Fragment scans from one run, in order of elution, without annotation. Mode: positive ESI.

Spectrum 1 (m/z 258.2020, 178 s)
1) 81.070;94
2) 84.958;49
3) 131.000;46
4) 158.927;60
5) 222.185;601
6) 223.189;52
7) 240.195;1000
8) 241.197;159
9) 258.206;452

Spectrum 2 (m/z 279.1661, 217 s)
1) 93.070;60
2) 102.968;52
3) 103.055;116
4) 120.080;1000
5) 121.083;133
6) 194.938;49
7) 201.046;54

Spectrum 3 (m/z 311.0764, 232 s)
1) 92.048;221
2) 108.043;379
3) 154.060;109
4) 155.067;63
5) 156.010;402
6) 156.075;1000
7) 157.078;64
8) 173.057;92
9) 218.021;99
10) 230.078;43
11) 245.102;114
12) 311.079;180

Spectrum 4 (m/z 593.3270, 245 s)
1) 80.948;39
2) 166.085;64
3) 180.101;59
4) 303.170;44
5) 343.164;812
6) 344.171;358
7) 345.179;800
8) 346.182;154
9) 466.235;90
10) 467.238;119
11) 468.250;927
12) 469.248;323
13) 470.261;492
14) 471.267;130
15) 591.315;166
16) 593.333;1000

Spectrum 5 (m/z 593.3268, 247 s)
1) 343.165;574
2) 344.172;1000
3) 345.176;257
4) 468.248;243
5) 469.254;180
6) 470.259;78
7) 593.333;422

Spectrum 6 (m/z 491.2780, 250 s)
1) 86.095;69
2) 110.071;23
3) 120.080;59
4) 121.081;15
5) 156.074;26
6) 193.118;12
7) 220.936;17
8) 229.155;57
9) 233.163;113
10) 261.160;86
11) 314.904;13
12) 359.252;17
13) 445.010;13
14) 491.282;1000

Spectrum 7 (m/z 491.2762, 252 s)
1) 84.081;31
2) 86.099;43
3) 116.069;36
4) 120.077;46
5) 181.105;35
6) 233.164;200
7) 261.158;61
8) 369.200;33
9) 491.281;1000

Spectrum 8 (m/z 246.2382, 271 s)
1) 70.063;43
2) 84.960;42
3) 88.074;98
4) 102.091;44
5) 106.086;142
6) 124.085;111
7) 134.044;51
8) 134.939;42
9) 155.913;53
10) 228.230;93
11) 246.242;1000

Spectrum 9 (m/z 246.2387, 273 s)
1) 70.063;56
2) 84.959;107
3) 88.074;60
4) 106.085;86
5) 107.059;60
6) 124.085;192
7) 202.215;53
8) 228.235;115
9) 246.242;1000

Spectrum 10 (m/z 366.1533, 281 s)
1) 134.044;55
2) 182.048;1000
3) 183.050;132
4) 194.048;422
5) 250.112;347
6) 251.109;44
7) 359.253;45

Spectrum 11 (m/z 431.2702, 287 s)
1) 117.067;25
2) 157.102;27
3) 319.241;23
4) 337.257;34
5) 355.261;135
6) 431.274;1000

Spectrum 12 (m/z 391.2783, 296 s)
1) 105.069;144
2) 107.083;206
3) 121.100;193
4) 131.083;186
5) 133.101;400
6) 135.115;235
7) 145.100;273
8) 147.114;272
9) 157.100;193
10) 159.116;661
11) 161.129;170
12) 173.130;242
13) 185.129;189
14) 195.136;135
15) 199.149;285
16) 215.175;164
17) 227.180;169
18) 337.251;291
19) 355.262;1000
20) 356.264;182
21) 373.273;146
22) 389.247;162

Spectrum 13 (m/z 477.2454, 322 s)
1) 82.945;51
2) 161.132;69
3) 395.226;110
4) 413.237;344
5) 414.237;71
6) 415.240;47
7) 429.231;43
8) 431.246;746
9) 432.249;117
10) 433.255;66
11) 449.256;1000
12) 450.261;281
13) 451.256;62
14) 465.250;110

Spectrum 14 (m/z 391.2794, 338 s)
1) 107.085;118
2) 109.100;106
3) 119.086;91
4) 145.100;644
5) 147.116;144
6) 149.131;215
7) 157.099;95
8) 159.116;157
9) 161.131;131
10) 171.116;93
11) 173.133;90
12) 199.146;260
13) 201.165;122
14) 213.162;160
15) 215.178;153
16) 227.180;160
17) 309.257;1000
18) 310.260;185
19) 319.241;100
20) 337.251;349
21) 355.263;485
22) 373.275;110

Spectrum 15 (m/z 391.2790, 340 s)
1) 107.085;145
2) 121.100;100
3) 133.101;145
4) 135.117;88
5) 145.099;698
6) 147.115;257
7) 149.131;306
8) 159.116;201
9) 161.131;147
10) 199.146;330
11) 201.162;202
12) 209.129;85
13) 213.161;227
14) 215.179;256
15) 225.164;125
16) 227.176;110
17) 309.257;1000
18) 310.259;188
19) 319.241;110
20) 337.252;164
21) 338.260;84
22) 355.262;641

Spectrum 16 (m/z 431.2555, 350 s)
1) 135.080;406
2) 210.910;278
3) 314.038;288
4) 373.262;1000
5) 374.267;328

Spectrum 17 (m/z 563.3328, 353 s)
1) 505.335;116
2) 506.346;19
3) 507.332;11
4) 563.340;1000

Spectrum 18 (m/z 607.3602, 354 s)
1) 445.315;20
2) 549.368;99
3) 550.361;39
4) 607.366;1000

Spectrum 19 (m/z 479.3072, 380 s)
1) 99.988;83
2) 394.841;92
3) 479.314;1000

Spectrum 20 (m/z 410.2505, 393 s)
1) 389.888;760
2) 407.251;1000

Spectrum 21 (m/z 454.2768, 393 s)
1) 95.082;230
2) 121.099;262
3) 133.101;279
4) 135.113;317
5) 149.095;576
6) 155.007;643
7) 162.916;230
8) 173.134;227
9) 177.161;227
10) 189.165;395
11) 201.163;299
12) 203.179;483
13) 401.289;1000
14) 451.275;302
15) 454.281;927

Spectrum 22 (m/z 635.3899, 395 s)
1) 569.320;7
2) 577.392;35
3) 578.399;17
4) 587.326;6
5) 635.398;1000

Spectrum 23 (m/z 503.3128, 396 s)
1) 445.313;137
2) 446.317;35
3) 447.320;7
4) 503.319;1000

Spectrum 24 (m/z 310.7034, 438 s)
1) 93.069;157
2) 95.084;115
3) 97.990;114
4) 107.084;248
5) 109.101;171
6) 119.084;175
7) 121.098;157
8) 133.100;99
9) 135.117;210
10) 147.115;99
11) 149.130;171
12) 159.114;91
13) 161.132;152
14) 175.148;142
15) 187.146;93
16) 189.163;97
17) 211.145;90
18) 222.154;148
19) 231.158;669
20) 240.163;1000
21) 241.163;129
22) 249.166;187

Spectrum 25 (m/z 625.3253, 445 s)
1) 477.991;41
2) 540.005;113
3) 622.029;1000
4) 623.031;251
5) 625.334;56

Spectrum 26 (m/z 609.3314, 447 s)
1) 479.352;25
2) 480.354;8
3) 567.303;20
4) 607.326;121
5) 609.340;1000

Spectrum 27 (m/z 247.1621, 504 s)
1) 83.060;48
2) 107.060;43
3) 124.086;1000
4) 125.088;79
5) 148.085;408
6) 149.091;54
7) 165.111;161

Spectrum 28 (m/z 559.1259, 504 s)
1) 559.131;1000
2) 559.415;31

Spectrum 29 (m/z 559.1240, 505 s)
1) 223.070;15
2) 299.064;14
3) 559.131;1000

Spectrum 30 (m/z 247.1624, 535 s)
1) 107.060;124
2) 124.086;1000
3) 148.086;176
4) 165.113;86

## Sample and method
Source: Mus musculus
Acquired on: maXis
Sample: genotype: TH-Cre; time: day 9 of C21; treatment: activating DREADD virus with C21; material: feces
Keywords: mouse, enteric nervous system
